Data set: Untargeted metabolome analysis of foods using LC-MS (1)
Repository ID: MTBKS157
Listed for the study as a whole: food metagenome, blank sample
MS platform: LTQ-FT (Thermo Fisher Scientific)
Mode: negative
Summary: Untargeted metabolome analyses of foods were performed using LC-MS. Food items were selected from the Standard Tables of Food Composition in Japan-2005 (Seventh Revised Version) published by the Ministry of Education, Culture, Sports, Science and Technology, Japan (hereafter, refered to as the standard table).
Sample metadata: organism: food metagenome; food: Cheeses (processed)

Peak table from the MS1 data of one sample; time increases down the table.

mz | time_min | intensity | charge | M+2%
967.528 | 41.35 | 3.5e5 | 1 | 12
825.416 | 41.35 | 3.2e5 | 1 | -
756.394 | 41.38 | 4.8e5 | 1 | 7
918.471 | 41.38 | 1.8e5 | 1 | 7
961.520 | 41.43 | 3.1e5 | 2 | -
984.524 | 41.43 | 2.0e5 | 2 | -
852.444 | 41.45 | 2.4e6 | 2 | -
682.288 | 41.45 | 2.0e5 | 1 | -
1077.593 | 41.53 | 4.6e6 | 1 | -
584.239 | 41.53 | 1.4e6 | 1 | 3
720.357 | 41.53 | 6.2e5 | 1 | 5
718.839 | 41.53 | 5.9e5 | 2 | -
920.313 | 41.56 | 3.5e5 | 1 | 9
1152.607 | 41.58 | 4.7e5 | 1 | 19
1079.601 | 41.61 | 6.5e5 | - | -
575.800 | 41.61 | 1.8e5 | - | -
437.277 | 41.63 | 3.2e5 | 1 | 3
650.320 | 41.66 | 1.8e5 | 1 | 7
810.437 | 41.69 | 3.6e5 | 1 | -
915.471 | 41.69 | 2.5e5 | 1 | 12
790.447 | 41.74 | 4.9e6 | 1 | 9
874.451 | 41.74 | 1.6e6 | 1 | 8
1090.525 | 41.76 | 2.2e6 | 1 | 16
1127.542 | 41.76 | 1.9e6 | 1 | 22
729.368 | 41.76 | 1.3e6 | 1 | 5
1018.499 | 41.79 | 2.1e5 | 1 | 13
1006.558 | 41.81 | 7.9e6 | 1 | 16
963.552 | 41.86 | 9.8e6 | 1 | 15
853.434 | 41.86 | 2.7e5 | 1 | 10
767.433 | 41.89 | 2.4e5 | 1 | 11
825.438 | 41.89 | 1.9e5 | 1 | -
1217.623 | 41.94 | 5.5e6 | 1 | 25
1088.581 | 41.99 | 1.9e6 | 1 | 18
1003.497 | 42.01 | 1.9e5 | 1 | 14
1020.469 | 42.04 | 6.8e5 | 1 | 13
580.327 | 42.04 | 2.6e5 | 1 | -
1334.756 | 42.04 | 2.4e5 | 1 | 26
789.394 | 42.04 | 2.0e5 | 1 | -
753.414 | 42.07 | 4.1e7 | 1 | 9
1092.514 | 42.14 | 2.3e5 | 1 | 18
909.472 | 42.14 | 2.1e5 | 1 | 13
774.343 | 42.22 | 3.0e5 | - | -
1016.554 | 42.24 | 5.1e6 | 1 | 15
882.544 | 42.24 | 2.3e5 | 1 | 10
1134.510 | 42.27 | 9.9e5 | 1 | 13
657.326 | 42.27 | 3.8e5 | 1 | 6
479.705 | 42.29 | 3.7e5 | - | -
1251.657 | 42.29 | 3.4e5 | 1 | 23
1118.558 | 42.29 | 3.2e5 | 2 | -
640.320 | 42.32 | 9.2e5 | 2 | -
631.346 | 42.32 | 8.5e5 | 1 | 5
1281.651 | 42.32 | 5.3e5 | 1 | 24
1121.569 | 42.32 | 2.3e5 | 1 | 24
960.418 | 42.34 | 1.2e6 | 1 | 10
799.882 | 42.42 | 2.0e5 | 2 | -
311.140 | 42.45 | 6.8e5 | 1 | -
623.287 | 42.45 | 5.1e5 | 1 | 6
843.397 | 42.50 | 5.4e5 | 2 | -
914.401 | 42.53 | 1.3e6 | 1 | 9
738.441 | 42.56 | 9.7e5 | 1 | 7
747.370 | 42.59 | 2.1e5 | 1 | 8
923.523 | 42.59 | 1.8e5 | 1 | 12
812.451 | 42.62 | 1.9e7 | 1 | 10
1223.633 | 42.62 | 2.9e5 | 1 | 18
848.430 | 42.62 | 2.9e5 | 1 | 25
1338.690 | 42.65 | 4.7e5 | 1 | 28
940.501 | 42.68 | 3.8e5 | 1 | 11
774.317 | 42.68 | 2.6e5 | 1 | -
604.263 | 42.68 | 2.1e5 | 1 | -
1054.538 | 42.68 | 2.0e5 | 2 | -
722.337 | 42.68 | 1.8e5 | 1 | -
1415.796 | 42.73 | 5.0e5 | 1 | 30
613.356 | 42.79 | 1.6e6 | 1 | 4
732.274 | 42.79 | 6.4e5 | 1 | 6
795.462 | 42.79 | 2.3e5 | 1 | 7
702.383 | 42.82 | 2.7e5 | 1 | 5
975.493 | 42.87 | 1.7e6 | 1 | 14
973.506 | 42.90 | 8.3e6 | 2 | -
755.363 | 42.97 | 6.9e5 | 1 | 8
1050.539 | 42.97 | 1.9e5 | 1 | -
1066.596 | 43.00 | 2.1e5 | 1 | 22
809.479 | 43.02 | 3.2e5 | 1 | 8
1020.590 | 43.02 | 2.6e5 | 1 | 16
1115.622 | 43.05 | 8.8e6 | 1 | 19
1116.125 | 43.05 | 5.3e5 | 1 | 4
941.462 | 43.05 | 2.8e5 | 1 | 14
941.494 | 43.07 | 1.8e7 | 1 | 14
1028.561 | 43.07 | 2.2e5 | 2 | -
978.491 | 43.14 | 4.6e5 | 1 | 13
736.368 | 43.14 | 4.6e5 | 1 | 7
599.342 | 43.14 | 2.5e5 | 1 | -
711.333 | 43.14 | 2.5e5 | 1 | -
469.230 | 43.18 | 3.8e6 | 1 | 2
939.468 | 43.18 | 1.4e6 | 1 | -
947.492 | 43.18 | 2.7e5 | 2 | -
754.400 | 43.28 | 2.1e5 | 1 | 6
781.897 | 43.28 | 1.7e5 | 2 | -
607.273 | 43.30 | 3.8e5 | 1 | 4
1195.579 | 43.35 | 1.4e6 | 1 | 22
904.453 | 43.35 | 1.2e6 | 1 | 11
